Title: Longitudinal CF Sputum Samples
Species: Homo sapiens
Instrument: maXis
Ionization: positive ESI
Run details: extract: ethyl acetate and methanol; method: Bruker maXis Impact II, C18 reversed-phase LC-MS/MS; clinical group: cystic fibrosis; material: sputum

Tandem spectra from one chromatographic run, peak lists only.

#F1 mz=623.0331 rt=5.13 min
120.0924 ... 12
125.9833 ... 11
129.0629 ... 10
140.0430 ... 11
143.0837 ... 11
183.1447 ... 11
227.0957 ... 13
248.9803 ... 10
269.9971 ... 14
340.2533 ... 9
356.3939 ... 10
359.1888 ... 12
373.9529 ... 10
393.9653 ... 22
402.7016 ... 14
409.2637 ... 10
413.9815 ... 12
421.4517 ... 11
445.0596 ... 11
464.2081 ... 9
475.9764 ... 13
476.0259 ... 13
477.9886 ... 24
503.9957 ... 14
540.0099 ... 100
555.8796 ... 9
558.0111 ... 37
623.0366 ... 79

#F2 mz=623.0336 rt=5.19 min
120.0735 ... 12
130.0616 ... 11
132.0992 ... 10
155.0902 ... 16
192.9681 ... 14
258.1054 ... 12
261.1370 ... 11
271.2060 ... 11
309.9619 ... 13
373.9751 ... 11
393.9644 ... 24
398.9899 ... 14
413.9736 ... 17
443.5413 ... 11
455.9953 ... 22
457.0026 ... 11
477.9880 ... 30
478.0183 ... 16
540.0034 ... 88
540.1658 ... 11
541.0214 ... 12
558.0145 ... 17
558.0589 ... 10
567.3007 ... 11
572.0035 ... 11
576.3358 ... 10
602.0055 ... 11
623.0286 ... 100

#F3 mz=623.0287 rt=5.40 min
101.9815 ... 20
136.0730 ... 36
155.0788 ... 15
243.1327 ... 28
268.1672 ... 17
305.1548 ... 15
309.9449 ... 19
331.9556 ... 18
373.9614 ... 28
395.9783 ... 22
399.0232 ... 17
411.9854 ... 15
415.9659 ... 18
422.1535 ... 21
428.8795 ... 21
433.9899 ... 19
451.7731 ... 17
452.0986 ... 15
455.9842 ... 39
475.9953 ... 49
477.9792 ... 31
540.0009 ... 100
541.0095 ... 42
558.0103 ... 81
558.0571 ... 18
565.2892 ... 15
605.3282 ... 16
623.0269 ... 77

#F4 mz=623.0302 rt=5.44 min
168.0016 ... 18
206.9641 ... 19
219.1415 ... 11
229.1304 ... 17
238.1115 ... 10
241.1371 ... 10
248.9765 ... 10
270.9767 ... 11
274.9375 ... 13
294.9291 ... 14
299.1729 ... 12
302.0824 ... 12
309.1259 ... 19
341.0427 ... 17
389.9953 ... 13
415.9656 ... 33
416.0182 ... 16
455.9781 ... 11
466.2024 ... 14
475.9880 ... 19
477.9778 ... 27
499.8250 ... 11
521.2008 ... 15
540.0155 ... 83
554.7702 ... 14
555.3426 ... 12
558.0224 ... 12
623.0291 ... 100

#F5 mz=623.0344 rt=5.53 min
167.0839 ... 10
185.1577 ... 9
204.0849 ... 13
295.1440 ... 12
330.0155 ... 12
337.0958 ... 11
338.1066 ... 9
391.9810 ... 10
393.9700 ... 22
411.1728 ... 10
415.9718 ... 18
440.9859 ... 14
465.3098 ... 11
465.6948 ... 12
475.9950 ... 15
477.9818 ... 28
479.9717 ... 14
488.4073 ... 11
489.9412 ... 9
514.8291 ... 9
539.9994 ... 70
540.0663 ... 11
558.0123 ... 12
559.0035 ... 9
561.0806 ... 9
607.9265 ... 12
621.4070 ... 11
623.0338 ... 100

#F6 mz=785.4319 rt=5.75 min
86.0902 ... 6
143.0489 ... 7
215.1331 ... 6
229.1127 ... 6
244.1471 ... 8
275.0916 ... 6
333.1575 ... 6
350.2753 ... 9
399.1974 ... 6
418.6841 ... 8
455.7215 ... 6
495.9819 ... 8
516.7380 ... 10
601.5292 ... 6
603.5366 ... 100
604.5423 ... 14
604.6521 ... 6
605.5491 ... 41
606.5479 ... 6
607.9047 ... 9
630.9279 ... 6
634.6920 ... 6
649.0212 ... 6
680.9481 ... 9
718.1115 ... 8
723.3308 ... 7
734.3180 ... 6
739.3492 ... 6

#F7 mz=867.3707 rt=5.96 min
156.0814 ... 6
167.0744 ... 5
197.1227 ... 6
242.1487 ... 5
266.1102 ... 5
276.1299 ... 6
343.1936 ... 5
405.2829 ... 5
437.1846 ... 9
437.2094 ... 12
450.2881 ... 5
453.1670 ... 100
454.1672 ... 60
454.2139 ... 6
455.1719 ... 19
570.2968 ... 5
578.2886 ... 8
603.5504 ... 10
604.5382 ... 9
605.5444 ... 14
606.5563 ... 9
608.3102 ... 5
752.7313 ... 7
755.8416 ... 6
772.0725 ... 5
787.2597 ... 5
789.0030 ... 6
813.1423 ... 5

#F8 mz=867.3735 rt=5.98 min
84.0395 ... 5
158.0960 ... 7
187.1404 ... 22
201.1166 ... 7
230.1504 ... 7
239.0909 ... 5
267.1102 ... 5
280.1600 ... 5
284.1172 ... 7
369.1877 ... 6
421.1642 ... 5
438.2079 ... 5
453.1655 ... 100
454.1692 ... 34
455.1661 ... 21
461.2600 ... 5
546.7637 ... 6
603.5237 ... 6
605.5648 ... 17
606.5485 ... 7
606.5992 ... 7
623.3254 ... 5
665.8770 ... 5
689.3698 ... 5
699.3386 ... 7
717.6054 ... 7
726.9803 ... 6
831.4412 ... 5

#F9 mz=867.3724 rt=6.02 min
101.0709 ... 9
104.0533 ... 5
120.0765 ... 5
187.1375 ... 15
215.1360 ... 10
242.1474 ... 6
284.1162 ... 6
295.1148 ... 5
337.2044 ... 5
343.1971 ... 9
437.1893 ... 7
453.1664 ... 100
453.2237 ... 7
454.1753 ... 20
455.1636 ... 10
499.8293 ... 5
558.2152 ... 6
560.2725 ... 5
603.5329 ... 11
604.5378 ... 5
605.5437 ... 15
606.5516 ... 14
607.5574 ... 7
658.3299 ... 5
685.6124 ... 5
738.9124 ... 6
812.7498 ... 6
847.4398 ... 5

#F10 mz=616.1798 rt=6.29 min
84.0383 ... 7
120.0764 ... 13
138.0536 ... 8
205.0927 ... 7
215.0909 ... 7
227.1278 ... 6
227.9441 ... 6
264.2733 ... 5
267.0035 ... 5
283.2816 ... 6
327.1306 ... 9
337.1017 ... 10
337.2835 ... 5
338.2568 ... 5
340.1779 ... 6
395.2523 ... 6
414.8893 ... 6
414.9279 ... 6
428.1358 ... 6
444.8132 ... 6
447.4665 ... 7
480.9539 ... 7
520.1537 ... 6
539.2088 ... 6
557.1609 ... 35
558.1631 ... 12
607.0496 ... 8
616.1752 ... 100

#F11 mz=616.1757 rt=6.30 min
126.0441 ... 5
136.0692 ... 5
183.0783 ... 5
184.0735 ... 7
213.0871 ... 5
214.9559 ... 4
230.9591 ... 4
237.1490 ... 5
262.0995 ... 5
264.2305 ... 5
268.2286 ... 6
323.1584 ... 5
340.2990 ... 4
367.1636 ... 4
392.1040 ... 6
395.8731 ... 4
409.0590 ... 7
410.2161 ... 4
412.7461 ... 5
465.2253 ... 5
539.9621 ... 7
546.9866 ... 4
557.1659 ... 27
558.1657 ... 16
575.4615 ... 4
599.7853 ... 4
614.1887 ... 10
616.1796 ... 100

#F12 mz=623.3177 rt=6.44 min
95.0872 ... 16
125.0897 ... 18
129.0998 ... 18
144.0623 ... 19
149.0531 ... 17
184.0718 ... 45
225.0958 ... 19
230.9874 ... 19
251.1182 ... 16
266.1380 ... 18
311.0631 ... 20
330.9591 ... 19
336.2237 ... 17
361.2760 ... 16
363.2860 ... 100
364.2950 ... 33
394.1483 ... 23
413.9794 ... 26
414.9676 ... 16
447.4563 ... 20
473.1989 ... 17
475.9874 ... 18
477.4692 ... 19
477.9911 ... 37
478.9722 ... 19
527.8902 ... 16
540.0159 ... 53
605.2291 ... 18

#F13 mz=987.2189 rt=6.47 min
104.1028 ... 9
197.0674 ... 7
358.1705 ... 100
359.1726 ... 34
408.2146 ... 7
471.2561 ... 10
559.8330 ... 9
606.5588 ... 9
612.4069 ... 9
629.5675 ... 8
632.3069 ... 6
662.5911 ... 10
663.4503 ... 9
734.9158 ... 8
804.4090 ... 7
813.8737 ... 6
816.4826 ... 8
830.3527 ... 8
903.9404 ... 7
904.6129 ... 13
925.0812 ... 8
927.5237 ... 11
939.3242 ... 7
950.2226 ... 8
970.0589 ... 7
978.8116 ... 8
984.3525 ... 6
984.4694 ... 6

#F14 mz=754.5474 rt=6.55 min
86.0900 ... 5
104.0467 ... 5
130.0883 ... 5
145.1013 ... 6
196.0706 ... 5
200.1340 ... 6
203.0248 ... 5
263.2040 ... 5
269.2305 ... 6
276.1391 ... 5
291.0214 ... 6
313.2718 ... 16
339.2876 ... 5
363.2921 ... 10
373.1643 ... 5
382.2727 ... 36
383.2721 ... 9
402.0643 ... 5
415.2582 ... 5
450.3275 ... 9
467.3582 ... 13
468.3649 ... 6
495.3501 ... 25
496.3645 ... 9
519.3342 ... 5
528.7441 ... 5
613.5435 ... 9
754.5401 ... 100

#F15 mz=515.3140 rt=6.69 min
104.1027 ... 45
146.9755 ... 5
313.2709 ... 11
459.2471 ... 100
460.2498 ... 6
478.3319 ... 10
485.7732 ... 6
515.3129 ... 12

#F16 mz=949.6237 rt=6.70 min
104.1053 ... 10
184.0725 ... 6
294.0943 ... 6
316.1538 ... 7
447.2063 ... 7
458.2271 ... 7
459.2505 ... 13
485.2714 ... 5
496.3432 ... 100
497.2597 ... 5
497.3416 ... 30
497.4048 ... 8
498.3464 ... 6
515.3036 ... 5
518.3253 ... 65
519.3257 ... 17
520.3514 ... 6
521.6511 ... 5
524.3007 ... 6
534.2891 ... 6
534.4885 ... 7
562.9248 ... 6
603.5287 ... 7
627.7164 ... 6
672.8917 ... 6
718.7714 ... 11
749.2521 ... 5
782.3781 ... 5

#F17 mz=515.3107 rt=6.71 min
104.1018 ... 21
146.9805 ... 5
313.2718 ... 11
339.3064 ... 5
459.2465 ... 100
460.2522 ... 6
478.3300 ... 10
515.3145 ... 10

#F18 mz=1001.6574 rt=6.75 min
137.0563 ... 5
184.0702 ... 49
267.1128 ... 5
339.2820 ... 9
384.2149 ... 4
480.3068 ... 12
486.2647 ... 5
504.3367 ... 7
522.3517 ... 100
522.4057 ... 7
523.3569 ... 32
524.3710 ... 9
544.3392 ... 11
809.9326 ... 5

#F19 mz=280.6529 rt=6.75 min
86.0947 ... 36
95.0786 ... 13
104.1012 ... 45
112.9868 ... 18
124.9961 ... 100
126.0103 ... 11
136.9284 ... 13
149.0070 ... 33
151.9993 ... 13
154.9342 ... 28
162.9450 ... 28
168.0161 ... 12
172.9507 ... 13
180.9531 ... 11
181.0267 ... 22
184.0701 ... 88
190.9581 ... 41
207.0505 ... 11
210.9708 ... 12
212.9885 ... 12
216.9768 ... 73
217.9763 ... 13
228.9810 ... 15
239.9926 ... 14
240.0282 ... 14
240.0994 ... 27
249.9733 ... 21
272.1475 ... 11

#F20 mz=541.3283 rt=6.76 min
104.1029 ... 6
146.9780 ... 22
184.0669 ... 11
240.0993 ... 5
339.2864 ... 36
361.2708 ... 4
372.1912 ... 5
475.2080 ... 6
485.2635 ... 100
486.2639 ... 10
523.3732 ... 4
541.3297 ... 19

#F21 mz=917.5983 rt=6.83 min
104.1000 ... 9
266.2806 ... 4
308.2901 ... 5
339.2894 ... 40
340.2879 ... 7
419.2524 ... 6
438.2975 ... 62
439.3010 ... 9
440.3075 ... 4
462.2982 ... 22
463.3082 ... 7
480.3065 ... 100
481.3072 ... 30
482.2583 ... 9
482.3134 ... 13
482.3594 ... 72
483.3545 ... 10

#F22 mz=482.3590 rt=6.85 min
86.0908 ... 9
98.9790 ... 4
104.1018 ... 72
105.1037 ... 7
124.9960 ... 25
149.1286 ... 5
184.0710 ... 100
308.2909 ... 4
313.2744 ... 26
339.2889 ... 38
340.2906 ... 10
421.2106 ... 8
480.3411 ... 4
482.3582 ... 36

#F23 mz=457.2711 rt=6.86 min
93.0634 ... 7
123.0798 ... 6
136.9253 ... 6
137.0531 ... 4
140.0616 ... 6
176.9883 ... 23
184.0667 ... 8
194.9972 ... 6
211.0875 ... 6
220.0354 ... 7
246.1159 ... 7
265.2583 ... 6
266.2862 ... 7
279.9191 ... 4
284.2913 ... 7
332.9854 ... 6
337.2694 ... 6
364.9697 ... 5
388.7201 ... 6
399.2250 ... 10
417.2357 ... 100
418.2302 ... 7
420.2235 ... 8
421.0209 ... 4
434.2076 ... 5
451.1995 ... 5
451.4102 ... 7
452.2133 ... 7

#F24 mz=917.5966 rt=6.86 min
104.1012 ... 14
155.0038 ... 22
227.1753 ... 11
266.2861 ... 22
282.1544 ... 14
313.2739 ... 12
325.1458 ... 14
339.2970 ... 25
341.2573 ... 11
341.3017 ... 13
420.2904 ... 12
438.2973 ... 55
452.1992 ... 11
462.2919 ... 19
480.3082 ... 76
480.3445 ... 100
481.3362 ... 15
482.2550 ... 29
482.3645 ... 83
483.3622 ... 16
522.3477 ... 35
523.3527 ... 11
544.3441 ... 32
545.3632 ... 13
554.2607 ... 11
655.5709 ... 14
656.5600 ... 13
687.2755 ... 12

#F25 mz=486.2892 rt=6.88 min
95.0875 ... 4
98.9787 ... 15
104.1038 ... 4
124.9952 ... 6
155.0062 ... 8
239.2337 ... 5
257.2459 ... 8
313.2719 ... 100
314.2760 ... 36

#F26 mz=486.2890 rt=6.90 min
81.0646 ... 5
85.0948 ... 6
97.0963 ... 5
98.9784 ... 9
109.0919 ... 5
155.0060 ... 7
156.0042 ... 5
165.0566 ... 6
173.0152 ... 18
184.0715 ... 19
222.1041 ... 4
252.9353 ... 5
257.1107 ... 5
257.2363 ... 7
264.0940 ... 5
269.1181 ... 5
271.0367 ... 8
313.2704 ... 100
313.3378 ... 6
314.2711 ... 13
315.2767 ... 11
365.2795 ... 4
395.2937 ... 5
445.2934 ... 5

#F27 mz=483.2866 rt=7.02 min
97.0587 ... 9
104.1008 ... 13
109.0984 ... 18
116.0492 ... 12
120.9616 ... 10
143.0281 ... 8
144.0738 ... 10
149.1178 ... 8
176.9891 ... 15
184.0746 ... 10
195.0031 ... 16
221.1126 ... 8
227.0386 ... 12
249.1126 ... 9
255.1135 ... 7
308.2991 ... 8
313.2706 ... 52
335.2380 ... 8
339.2859 ... 27
363.2827 ... 16
422.1037 ... 8
425.2419 ... 17
443.2561 ... 100
443.3171 ... 7
444.2488 ... 13
446.2345 ... 7
450.5068 ... 7
459.2250 ... 10

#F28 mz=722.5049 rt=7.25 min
121.0644 ... 5
133.0796 ... 17
149.0921 ... 6
149.1208 ... 5
164.0044 ... 5
177.1098 ... 12
178.1112 ... 6
184.0704 ... 100
193.9944 ... 5
235.1373 ... 5
247.2042 ... 17
273.2264 ... 7
283.1750 ... 5
291.2266 ... 12
292.2248 ... 5
317.2451 ... 6
327.1989 ... 5
335.2498 ... 7
395.2975 ... 5
407.2848 ... 5
432.8304 ... 5
508.9770 ... 5
511.3113 ... 7
605.5533 ... 7
641.3820 ... 5
648.3301 ... 5
705.4794 ... 18
722.5068 ... 17

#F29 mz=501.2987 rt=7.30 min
341.3060 ... 24
443.2517 ... 13
461.2635 ... 100
462.2632 ... 12
477.2236 ... 7
495.2357 ... 8

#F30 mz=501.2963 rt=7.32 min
194.9995 ... 5
341.3035 ... 19
443.2493 ... 10
461.2623 ... 100
462.2659 ... 8
477.2263 ... 6

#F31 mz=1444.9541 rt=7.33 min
341.3030 ... 4
482.3211 ... 100
482.3867 ... 4
483.3275 ... 23
484.3288 ... 5
963.6387 ... 32
964.6404 ... 15
965.6442 ... 8

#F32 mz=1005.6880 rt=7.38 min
104.1016 ... 7
225.0652 ... 4
340.1739 ... 4
506.3540 ... 4
524.3689 ... 100
525.3707 ... 27
526.3802 ... 7
546.3524 ... 21
752.4033 ... 4

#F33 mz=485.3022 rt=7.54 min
176.9891 ... 18
308.9542 ... 4
312.3185 ... 4
341.3036 ... 7
342.3055 ... 5
427.2546 ... 6
445.2661 ... 100
446.2593 ... 4
462.2414 ... 4

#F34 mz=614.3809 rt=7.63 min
126.0463 ... 7
133.0797 ... 10
135.1151 ... 7
138.0514 ... 100
144.0600 ... 7
168.0608 ... 39
168.0857 ... 8
169.0736 ... 7
186.0729 ... 18
204.0842 ... 48
205.0811 ... 10
240.2317 ... 6
252.2651 ... 12
253.1000 ... 7
264.2675 ... 94
265.2652 ... 11
282.2744 ... 8
321.1616 ... 6
329.1617 ... 6
366.1392 ... 31
371.1649 ... 6
422.8196 ... 6
491.5028 ... 7
502.4957 ... 23
504.5168 ... 6
520.5081 ... 71
521.5021 ... 18
522.5132 ... 7

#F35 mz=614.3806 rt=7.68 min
98.0525 ... 5
126.0510 ... 16
138.0506 ... 88
139.0531 ... 12
144.0631 ... 10
168.0598 ... 30
169.0668 ... 9
186.0749 ... 5
187.0778 ... 9
204.0836 ... 33
205.0829 ... 5
264.2667 ... 100
265.2665 ... 10
282.2758 ... 13
366.1414 ... 32
367.1295 ... 5
385.6928 ... 5
490.5040 ... 6
491.5035 ... 7
502.4945 ... 17
520.5067 ... 62
521.5092 ... 24
551.2617 ... 9
555.2355 ... 5
557.2853 ... 11
558.3937 ... 7
597.4436 ... 6
611.3203 ... 7

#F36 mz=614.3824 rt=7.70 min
99.0385 ... 5
123.0390 ... 5
126.0494 ... 10
131.0695 ... 4
138.0518 ... 76
139.0537 ... 15
168.0620 ... 36
186.0762 ... 24
204.0828 ... 46
205.0857 ... 10
252.2701 ... 13
264.2671 ... 100
264.3057 ... 7
265.2723 ... 18
266.2707 ... 6
281.1429 ... 5
282.2802 ... 14
283.9596 ... 5
365.2235 ... 4
366.1402 ... 25
367.1386 ... 6
490.4888 ... 6
502.5002 ... 17
503.5093 ... 8
520.5063 ... 52
520.5704 ... 6
521.5109 ... 11
557.2870 ... 12

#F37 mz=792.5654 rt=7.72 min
184.0706 ... 98
185.0759 ... 7
265.2507 ... 6
267.2632 ... 7
339.2864 ... 7
341.3029 ... 6
352.2841 ... 7
603.5349 ... 8
604.5385 ... 12
605.5479 ... 100
606.5523 ... 48
607.5551 ... 13
790.6287 ... 7

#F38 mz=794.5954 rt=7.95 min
184.0710 ... 100
185.0773 ... 10
265.2493 ... 8
339.2881 ... 4
341.2982 ... 8
603.5369 ... 4
605.5485 ... 60
606.5521 ... 65
607.5538 ... 21
608.5591 ... 5
790.6298 ... 6
791.6324 ... 11

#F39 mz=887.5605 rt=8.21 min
173.0842 ... 6
183.1350 ... 6
184.0709 ... 34
201.1617 ... 6
203.1772 ... 6
204.0814 ... 7
269.2271 ... 6
283.0178 ... 100
292.0994 ... 6
317.0674 ... 6
341.3028 ... 77
342.3141 ... 9
343.2598 ... 8
361.2936 ... 6
412.2515 ... 6
425.3529 ... 9
519.2072 ... 6
605.5530 ... 8
606.5547 ... 12
627.5297 ... 96
628.5444 ... 53
629.5494 ... 60
630.5457 ... 15
631.5661 ... 7
698.7628 ... 6
742.6052 ... 6
885.5358 ... 11
887.5521 ... 17

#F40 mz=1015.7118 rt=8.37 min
685.4349 ... 100
686.4445 ... 43
687.4373 ... 11

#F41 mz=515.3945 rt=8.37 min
123.1075 ... 9
138.0543 ... 7
165.1609 ... 8
209.0705 ... 7
209.1098 ... 8
209.1516 ... 7
231.1404 ... 31
237.1163 ... 8
239.0522 ... 9
264.1600 ... 10
268.1663 ... 9
275.1591 ... 7
283.1470 ... 8
295.1484 ... 8
325.1496 ... 12
331.2176 ... 7
346.3434 ... 9
348.3596 ... 31
350.2557 ... 100
350.7606 ... 15
351.7702 ... 10
369.2306 ... 7
385.1824 ... 8
387.2429 ... 13
404.4004 ... 7
449.3371 ... 8
455.2869 ... 8
473.3025 ... 28

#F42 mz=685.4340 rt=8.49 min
86.0912 ... 1
104.1049 ... 1
123.0397 ... 1
139.1040 ... 1
184.0702 ... 12
275.1695 ... 1
337.1959 ... 1
356.8512 ... 1
389.3446 ... 1
439.2007 ... 1
445.8352 ... 1
496.2675 ... 2
497.2638 ... 1
523.3103 ... 1
546.4079 ... 1
552.3296 ... 3
553.3378 ... 1
589.5067 ... 1
603.4347 ... 1
604.4519 ... 1
608.3932 ... 1
609.3946 ... 2
664.7705 ... 1
665.4648 ... 1
666.4546 ... 1
681.3950 ... 1
682.4355 ... 1
685.4327 ... 100

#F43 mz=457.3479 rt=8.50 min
109.1011 ... 7
123.0463 ... 5
125.1285 ... 8
184.0611 ... 5
203.1415 ... 6
207.1358 ... 4
211.1349 ... 7
221.1074 ... 7
237.1099 ... 6
249.1156 ... 8
255.1184 ... 10
277.1803 ... 6
295.1392 ... 5
321.2428 ... 5
414.2356 ... 5
415.3355 ... 5
441.1755 ... 5
457.3449 ... 100

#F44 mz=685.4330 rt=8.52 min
184.0701 ... 8
440.2054 ... 1
496.2673 ... 1
497.2724 ... 1
552.3318 ... 2
553.3344 ... 1
608.3946 ... 1
609.3875 ... 2
665.4510 ... 1
666.4651 ... 1
683.4207 ... 1
685.4341 ... 100

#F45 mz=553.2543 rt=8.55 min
95.0832 ... 4
108.0800 ... 4
129.0641 ... 4
165.1044 ... 4
193.0498 ... 4
195.0967 ... 4
195.9630 ... 5
211.0530 ... 4
213.0934 ... 4
259.1827 ... 5
264.2763 ... 3
276.2032 ... 3
296.3342 ... 4
298.2784 ... 4
299.0681 ... 5
300.0605 ... 4
311.1380 ... 4
317.2808 ... 3
354.3358 ... 9
366.1809 ... 5
373.0730 ... 4
378.2616 ... 4
403.1912 ... 4
419.1767 ... 10
420.1879 ... 5
493.2793 ... 4
533.4185 ... 4
553.2524 ... 100

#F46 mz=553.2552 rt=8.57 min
120.0823 ... 6
140.0629 ... 7
154.9999 ... 5
164.1102 ... 6
169.0487 ... 5
185.1126 ... 5
193.0819 ... 5
197.9804 ... 7
199.0546 ... 6
200.0706 ... 8
264.2643 ... 5
265.2404 ... 5
269.0028 ... 5
269.0622 ... 6
296.2473 ... 5
297.0896 ... 5
300.0570 ... 5
309.1559 ... 6
321.2193 ... 5
331.2138 ... 8
340.1372 ... 6
361.0202 ... 5
378.3933 ... 8
420.1935 ... 5
483.3098 ... 5
550.3367 ... 8
551.3240 ... 6
553.2556 ... 100

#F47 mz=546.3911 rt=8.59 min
95.0807 ... 5
98.9777 ... 12
119.0826 ... 38
124.1118 ... 4
163.1433 ... 4
374.3755 ... 100
375.3811 ... 28
392.3866 ... 29
393.3908 ... 7
394.3947 ... 4
472.3498 ... 11
528.3801 ... 9
546.3921 ... 13

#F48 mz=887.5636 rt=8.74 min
107.1165 ... 7
111.1115 ... 11
129.0649 ... 11
131.0822 ... 11
184.0702 ... 31
187.1456 ... 8
203.1778 ... 16
228.1517 ... 8
230.1390 ... 17
269.2282 ... 17
271.2271 ... 7
283.0198 ... 100
284.0196 ... 10
285.0280 ... 9
319.1868 ... 7
328.1916 ... 9
341.3003 ... 27
342.3129 ... 9
604.5519 ... 12
605.5425 ... 15
606.5701 ... 14
627.5303 ... 55
628.5270 ... 23
629.5460 ... 74
630.5358 ... 12
644.5173 ... 9
885.5352 ... 32
887.5591 ... 29

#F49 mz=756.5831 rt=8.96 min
147.1150 ... 5
164.0020 ... 7
184.0693 ... 100
185.0691 ... 7
307.2918 ... 6
330.2818 ... 5
333.3188 ... 5
337.2725 ... 10
339.2894 ... 20
340.2906 ... 7
361.2740 ... 7
363.2855 ... 28
364.2954 ... 12
365.3013 ... 11
391.3206 ... 6
443.2176 ... 5
446.3518 ... 5
613.5541 ... 16
613.5916 ... 8
615.5662 ... 7
616.5804 ... 11
619.4026 ... 5
697.5027 ... 5
709.5126 ... 6
711.5316 ... 6
753.5627 ... 7
754.5560 ... 5
756.5810 ... 6

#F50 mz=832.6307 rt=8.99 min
128.0837 ... 5
145.0984 ... 5
166.0945 ... 5
175.1453 ... 5
177.1053 ... 5
179.1061 ... 5
182.0853 ... 5
184.0706 ... 100
184.1122 ... 6
185.0768 ... 9
207.9959 ... 10
225.2462 ... 5
228.2336 ... 5
262.2499 ... 6
355.0694 ... 16
360.0340 ... 5
361.2668 ... 10
472.3493 ... 5
490.4641 ... 5
650.5730 ... 5
686.4297 ... 6
747.5059 ... 11
774.5735 ... 11
776.5987 ... 8
789.5747 ... 5
828.6746 ... 5
829.6210 ... 6
830.7006 ... 6

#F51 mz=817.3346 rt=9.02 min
146.9794 ... 4
172.1115 ... 6
184.0704 ... 100
185.0722 ... 7
439.1320 ... 24
440.1323 ... 5
441.1305 ... 16
629.5502 ... 6
630.5547 ... 5
761.5432 ... 5
814.6235 ... 6
